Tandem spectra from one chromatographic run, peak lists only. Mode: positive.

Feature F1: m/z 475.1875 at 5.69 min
Major at m/z 149.0571.
Moderate at m/z 105.0318,150.0593,163.0729.
Minor at m/z 149.0226,193.0465,193.0808,257.0961,361.1146,473.2954.

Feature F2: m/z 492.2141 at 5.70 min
Major at m/z 149.0571,233.0744,381.0886.
Moderate at m/z 105.0318,150.0601,163.0719,193.0829.
Minor at m/z 95.0819,129.0507,149.0220,149.0968,164.0764,193.0446,277.0628,285.0584,489.2910.

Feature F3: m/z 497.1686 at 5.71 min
Major at m/z 497.1684.
Moderate at m/z 129.0495,233.0739,277.0625,381.0863.
Minor at m/z 105.0321,149.0572,161.0341,163.0721,215.0196,233.0278,234.0766,261.1039,267.0509,278.0665,285.0599,303.0237,375.1337,376.1376,381.0296,382.0903,383.0905.

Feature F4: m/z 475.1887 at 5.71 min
Major at m/z 105.0312,149.0215,149.0569,163.0719.
Moderate at m/z 150.0606,161.0343,164.0759,223.0878,257.0948,262.1090,355.1631,361.1187,415.1789,473.2932.
Minor at m/z 145.0978,261.1045,275.1230,295.1379,299.0947,356.1670,416.1841,473.2466.

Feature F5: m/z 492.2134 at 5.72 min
Major at m/z 105.0311,149.0569,163.0724,277.0632.
Moderate at m/z 129.0485,149.0219,164.0764,233.0745,261.1021,375.1317,381.0884,489.2729.
Minor at m/z 89.0591,95.0840,150.0216,150.0647,163.1096,215.0186,267.0483,285.0574,295.1142,317.0878.

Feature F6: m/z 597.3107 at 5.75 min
Major at m/z 597.3127.
Moderate at m/z 407.0468,409.2125,437.2060,595.3367.
Minor at m/z 105.0317,125.0930,149.0553,163.0701,189.1105,211.0892,227.1230,283.1512,285.0601,337.0930,371.1983,387.2301,389.2176,409.0507,410.2150,438.2086,595.2407.

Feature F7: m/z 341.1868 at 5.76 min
Major at m/z 105.0314,163.0722.
Moderate at m/z 164.0745,341.1860.
Minor at m/z 93.0654,106.0343,149.0575,150.9801,167.1053,215.0186.

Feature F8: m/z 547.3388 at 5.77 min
Major at m/z 337.0978,547.3355.
Moderate at m/z 233.0734,338.1008,545.3444.
Minor at m/z 105.0314,119.0859,125.0950,133.0603,149.0573,209.0652,261.1009,267.0435,295.0859,331.0584,335.1768,335.2118,336.2168,339.1040,347.2099,371.2034,431.2647.

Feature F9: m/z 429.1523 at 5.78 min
Major at m/z 133.0624.
Moderate at m/z 105.0320,119.0836,134.0645,135.0786.
Minor at m/z 95.0470,98.9735,105.0676,107.0836,111.0409,123.0755,133.1007,147.1152,149.0559,151.0704,163.0715,163.1099,215.0180,233.0715,371.2065,385.2493,427.2615.

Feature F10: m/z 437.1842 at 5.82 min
Major at m/z 437.1839.
Moderate at m/z 435.2618.
Minor at m/z 105.0313,119.0810,135.0762,149.0582,161.0938,197.0128,215.0180,225.0540,285.0582,303.1126,313.0882,371.2043,389.2153,434.2546.

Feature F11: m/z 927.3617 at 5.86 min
Major at m/z 927.3621.
Moderate at m/z 867.3432,868.3441.
Minor at m/z 247.1414,305.1821,306.1869,365.2036,366.2092,425.2235,426.2275,485.2430,486.2475,567.2460,627.2642,687.2830,747.3058,748.3156,807.3211,808.3276,809.3303,869.3508,870.3588.

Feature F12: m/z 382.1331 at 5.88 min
Major at m/z 213.0326.
Moderate at m/z 105.0296,149.0566,176.9919,215.0198,335.1423.
Minor at m/z 95.0824,119.0843,121.0270,123.1144,163.0688,178.9986,179.1021,195.0060,243.0936,259.0890,355.1754.

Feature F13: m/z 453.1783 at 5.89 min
Major at m/z 453.1769.
Moderate at m/z 149.0563,451.2517.
Minor at m/z 105.0313,119.0860,133.0818,135.1138,161.0316,163.0696,163.1094,179.0443,185.0986,247.0794,263.0721,267.0488,285.0546,369.1799,451.1994.

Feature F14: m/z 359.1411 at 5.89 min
Major at m/z 105.0314,121.0259,163.0715,179.0659.
Minor at m/z 106.0349,122.0279,149.0557,164.0749,180.0701.

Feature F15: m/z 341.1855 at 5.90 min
Major at m/z 105.0314,163.0717,341.1858.
Moderate at m/z 285.1248.
Minor at m/z 77.0364,81.0689,95.0480,95.0851,106.0351,131.0821,133.0974,149.0560,164.0722,197.0076,215.0192,229.0399,269.1305.

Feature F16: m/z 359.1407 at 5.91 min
Major at m/z 105.0314,121.0260,163.0719,179.0667.
Minor at m/z 95.0499,106.0342,107.0484,122.0266,133.0624,149.0580,161.0555,164.0764,180.0698,247.0803.

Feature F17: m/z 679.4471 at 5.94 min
Major at m/z 365.1280,679.4465.
Moderate at m/z 337.0980,366.1310.
Minor at m/z 163.0734,285.0759,301.0674,335.2127,338.1028,341.1883,349.1388,350.1434,351.1526,363.1135,364.1118,367.1455,368.1496,369.1646,369.1830,381.1243,385.1578,677.4320.

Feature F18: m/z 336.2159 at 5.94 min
Major at m/z 89.0223,105.0312,107.0826,147.0413,149.0544,151.0623,161.0912,203.1030,221.1167,247.0846,276.2233,285.0966,294.2373,295.2366,334.2050,336.2158.
Moderate at m/z 150.9802.

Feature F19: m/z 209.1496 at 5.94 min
Major at m/z 105.0315,149.0571.
Moderate at m/z 95.0465,209.1502.
Minor at m/z 77.0378,105.0686,106.0365,107.0827,150.0607,179.1055,194.1252.

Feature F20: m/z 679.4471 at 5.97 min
Major at m/z 337.0984,365.1290,679.4463.
Moderate at m/z 338.1032,366.1330.
Minor at m/z 149.0571,163.0733,363.1115,365.2245,367.2027,677.4282.

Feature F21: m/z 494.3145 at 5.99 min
Major at m/z 149.0569,184.0698,334.0900.
Moderate at m/z 105.0315,335.0925,371.0727,389.0842,475.0970,476.1009.
Minor at m/z 106.0352,124.9977,150.0602,178.9977,185.0729,197.0072,215.0183,267.0490,273.0714,285.0587,336.0870,345.0592,491.2163.

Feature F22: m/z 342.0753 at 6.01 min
Major at m/z 105.0317,149.0568.
Moderate at m/z 106.0343,150.9808,163.0714,168.9913,195.0060,212.9797,238.9951,283.0206.
Minor at m/z 77.0367,95.0470,150.0599,176.9953,194.9693,220.9840,230.9915,239.9942,257.0030,265.0085,284.0229.

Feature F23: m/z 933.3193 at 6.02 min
Major at m/z 619.2114,620.2147.
Moderate at m/z 469.0371,621.2131,637.2213.
Minor at m/z 622.2148,638.2247.

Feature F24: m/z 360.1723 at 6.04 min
Major at m/z 149.0564.
Moderate at m/z 105.0315,150.0597.
Minor at m/z 106.0350.

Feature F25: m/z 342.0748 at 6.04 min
Major at m/z 105.0313,149.0563.
Moderate at m/z 106.0347,150.9809,163.0715,168.9902,195.0059,212.9797,238.9940,283.0204.
Minor at m/z 77.0377,95.0470,150.0602,176.9954,194.9691,213.9825,220.9852,230.9899,239.9967,257.0048,265.0072,284.0232.

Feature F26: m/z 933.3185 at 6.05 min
Major at m/z 619.2102,620.2135.
Moderate at m/z 469.0362,621.2115,637.2201.
Minor at m/z 622.2128,638.2224.

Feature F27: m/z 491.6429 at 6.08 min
Major at m/z 105.0310,149.0559,334.0879.
Moderate at m/z 215.0172,285.0572,335.0912,371.0700,389.0817,475.0934,476.0974.
Minor at m/z 106.0350,150.0596,178.9971,184.0683,197.0076,267.0466,273.0699,336.0847,345.0557,372.0724,390.0839.

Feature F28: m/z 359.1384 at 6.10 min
Major at m/z 105.0306,149.0556.
Moderate at m/z 150.0583,163.0705.
Minor at m/z 106.0350,197.0071.

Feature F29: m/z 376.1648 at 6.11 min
Major at m/z 149.0555.
Moderate at m/z 105.0311,150.0595.
Minor at m/z 106.0337.

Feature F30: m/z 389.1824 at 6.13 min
Major at m/z 233.0717,389.1823.
Moderate at m/z 149.0536.
Minor at m/z 105.0315,147.1125,172.9396,197.0067,215.0172,234.0749,235.0764,285.0574,387.1698.

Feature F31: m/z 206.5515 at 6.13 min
Major at m/z 105.0311,178.9975,197.0072.
Moderate at m/z 77.0355,95.0461,106.0357,150.9795,160.9856,168.9917.
Minor at m/z 165.9916,199.0080,200.9831.

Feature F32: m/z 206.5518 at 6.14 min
Major at m/z 95.0457,105.0310,178.9960,197.0062.
Moderate at m/z 77.0366,106.0325,150.9795,160.9889,168.9905.
Minor at m/z 56.9668,179.9993.

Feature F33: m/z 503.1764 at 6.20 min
Major at m/z 149.0554.
Moderate at m/z 105.0308,150.0589.
Minor at m/z 99.0412,193.0807,282.0760,337.1187,361.2632.

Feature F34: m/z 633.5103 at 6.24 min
Major at m/z 263.2286,281.2393,299.2492.
Moderate at m/z 97.0989,109.0978,111.1133,141.1237,149.0551,155.1391,245.2178,253.2453,282.2429,300.2523,337.0946.
Minor at m/z 95.0824,151.1068,155.1028,165.1218,179.1383,246.2232,264.2317,279.2244.

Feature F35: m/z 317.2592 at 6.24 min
Major at m/z 105.0306,149.0553.
Moderate at m/z 150.0587.
Minor at m/z 95.0828,106.0338,109.0972.

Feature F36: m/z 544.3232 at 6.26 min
Major at m/z 184.0675.
Moderate at m/z 337.0933.
Minor at m/z 86.0937,105.0312,124.9961,149.0548,185.0701,233.0711,261.1020,338.0973,423.1298.

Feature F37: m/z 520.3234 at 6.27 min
Major at m/z 184.0675.
Moderate at m/z 105.0303,149.0549,163.0703,261.1028,305.0895,337.2629,409.1130.
Minor at m/z 86.0925,107.0795,109.0995,147.0406,150.0590,157.0783,185.0717,191.0605,207.0562,311.1842,403.1573,517.2894,518.2985,520.3221.

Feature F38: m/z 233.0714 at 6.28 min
Major at m/z 101.0200.
Moderate at m/z 73.0270,105.0305,128.9809,215.0153.
Minor at m/z 102.0243,119.0335,146.9936,192.9933,213.0377.

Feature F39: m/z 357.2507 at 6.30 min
Major at m/z 357.2506.
Moderate at m/z 105.0300,163.0700,249.0568.
Minor at m/z 142.1535,149.0555,156.9760,167.0532,174.9886,192.9949,197.0096,211.0082,213.0373,215.0195,231.0475,250.0603,267.0648,278.2379,285.0555,296.2503,333.1120,355.2698.

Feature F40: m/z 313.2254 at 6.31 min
Major at m/z 105.0307,149.0552.
Moderate at m/z 313.2254.
Minor at m/z 150.0588,293.2020.

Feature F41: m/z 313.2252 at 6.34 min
Major at m/z 105.0304,149.0552.
Moderate at m/z 313.2249.
Minor at m/z 150.0585,293.2026.

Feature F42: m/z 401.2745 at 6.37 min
Major at m/z 401.2742.
Minor at m/z 105.0304,149.0559,163.0697,215.0167,271.0606,289.0722,345.1347,346.1385,399.3011.

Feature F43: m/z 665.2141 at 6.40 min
Major at m/z 337.0943,351.1095.
Moderate at m/z 338.0974,352.1121.
Minor at m/z 335.2103,353.1151,663.4078.

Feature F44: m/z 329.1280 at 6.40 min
Major at m/z 149.0550,163.0706.
Moderate at m/z 105.0305,119.0459.
Minor at m/z 91.0519,109.0621,120.0487,150.0585,164.0748.

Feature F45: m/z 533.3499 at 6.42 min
Major at m/z 149.0551,533.3498.
Minor at m/z 105.0300,113.0570,150.0587,193.0805,194.0857,307.1090,351.1335,530.3389,531.2755,531.3478.

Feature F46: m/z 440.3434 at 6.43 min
Major at m/z 89.0579,105.0307,133.0819,133.0987,149.0542,177.1062,180.9837,197.0050.
Moderate at m/z 85.1017,123.1121,135.1154,142.1185,149.0918,152.9883,198.9962,215.0164,233.0731,283.1623,405.1562,423.1528,423.3228,438.4861.

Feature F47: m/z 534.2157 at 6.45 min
Major at m/z 149.0550.
Moderate at m/z 105.0301,150.0583,193.0797.
Minor at m/z 113.0562,278.0720,351.1327.

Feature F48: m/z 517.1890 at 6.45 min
Major at m/z 149.0549.
Moderate at m/z 105.0302,150.0580.
Minor at m/z 113.0560,193.0790,351.1325.

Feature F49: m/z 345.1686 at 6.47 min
Major at m/z 105.0303,163.0702,289.1066,345.1692.
Moderate at m/z 164.0749,233.0466.
Minor at m/z 95.0463,106.0333,133.0967,149.0542,158.9760,165.0791,215.0376,228.9736,234.0482,290.1140.

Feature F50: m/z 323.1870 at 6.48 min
Major at m/z 136.9952.
Moderate at m/z 109.0011,155.0052.
Minor at m/z 105.0298,137.9976,211.0658.

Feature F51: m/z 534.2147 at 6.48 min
Major at m/z 149.0550.
Moderate at m/z 105.0299,150.0580,193.0784.
Minor at m/z 113.0556,351.1306,531.3478.

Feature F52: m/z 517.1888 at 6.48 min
Major at m/z 149.0548.
Moderate at m/z 105.0299,150.0590.
Minor at m/z 193.0797,233.0698,515.3483.

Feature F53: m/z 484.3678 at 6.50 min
Major at m/z 89.0577,133.0829,141.1581,149.0541,177.1081,467.3329.
Moderate at m/z 85.0994,105.0296,109.0975,147.1138,177.0508,223.1242,261.1042,265.0900,334.0881,348.1023,369.1843,387.1333,429.2899,481.2628,482.2971.

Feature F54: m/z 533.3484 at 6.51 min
Major at m/z 533.3483.
Moderate at m/z 149.0539,531.3430.
Minor at m/z 89.0550,95.0821,103.0377,105.0308,107.0816,150.0586,193.0764,221.0780,227.1190,261.0966,293.1545,337.0927,389.0764,389.2560,415.2701,499.3134,530.3422.

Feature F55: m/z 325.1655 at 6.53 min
Major at m/z 98.9807,138.9742,156.9841.
Moderate at m/z 110.9804,136.9952.
Minor at m/z 105.0297,116.9905,155.0038,197.0058,213.0459,215.0142.

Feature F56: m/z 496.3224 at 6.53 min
Major at m/z 184.0668.
Moderate at m/z 104.1036,185.0707,496.3218.
Minor at m/z 86.0957,105.1124,124.9956,135.1083,149.0558,258.1019,261.1006,285.0541,313.2640,478.3087,493.2742.

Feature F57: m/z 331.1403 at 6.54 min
Major at m/z 105.0301,149.0548.
Moderate at m/z 150.0577.
Minor at m/z 106.0317,197.0067,215.0175.

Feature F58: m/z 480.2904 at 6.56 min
Major at m/z 339.2773.
Moderate at m/z 135.1123,308.2855,340.2810.
Minor at m/z 81.0685,83.0832,93.0676,95.0827,97.0612,97.0966,105.0301,109.0979,111.1122,121.0960,149.0560,149.1273,163.0701,247.2333,251.1175,265.2425,309.2883,341.2859.

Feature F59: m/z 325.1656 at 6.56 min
Major at m/z 98.9807,138.9742,156.9848.
Moderate at m/z 105.0292,110.9801,136.9952,155.0055,197.0041,215.0155.
Minor at m/z 69.0678,91.0498,128.9907,154.9382,156.9567,157.9880,160.9837,163.0695,178.9961,233.0229.

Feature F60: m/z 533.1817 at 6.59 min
Major at m/z 105.0299,163.0696,362.1145,503.1190.
Moderate at m/z 215.0148,363.1183,399.0968,504.1229,521.1287.
Minor at m/z 106.0333,164.0730,178.9951,197.0052,301.0988,341.0578,359.0659,505.1229,522.1329.

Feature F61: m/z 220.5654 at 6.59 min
Major at m/z 105.0306,150.9790,197.0052,215.0145.
Moderate at m/z 77.0355,95.0452,160.9853,168.9874,178.9954,198.0083.
Minor at m/z 106.0325,132.9690,141.0877,148.9861,151.9811,169.9933,179.9960,200.9793,202.0040,209.0205,212.9798,216.0217.

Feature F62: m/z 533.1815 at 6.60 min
Major at m/z 105.0299,163.0696,362.1151,503.1194.
Moderate at m/z 106.0331,164.0731,197.0051,215.0146,363.1182,399.0968,504.1229,521.1292.
Minor at m/z 160.9846,178.9952,301.0981,341.0581,359.0668,364.1116,400.1005,505.1247,507.1128,522.1316.

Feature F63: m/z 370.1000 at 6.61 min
Major at m/z 105.0296,163.0694.
Moderate at m/z 209.0181,253.0065.
Minor at m/z 77.0373,95.0462,106.0336,130.9746,148.9843,150.9781,164.0725,168.9886,191.0067,212.9773,230.9890,234.9979,262.9820,357.0276.

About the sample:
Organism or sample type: Homo sapiens
MS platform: maXis
Preparation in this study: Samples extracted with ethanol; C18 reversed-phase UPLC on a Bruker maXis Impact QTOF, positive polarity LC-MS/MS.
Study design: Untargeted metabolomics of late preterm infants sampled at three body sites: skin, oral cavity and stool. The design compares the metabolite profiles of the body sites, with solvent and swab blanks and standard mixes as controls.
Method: C18 RP-UPLC maXis Impact positive mode
Clinical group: healthy late preterm infant
Material: oral cavity swab
Tags: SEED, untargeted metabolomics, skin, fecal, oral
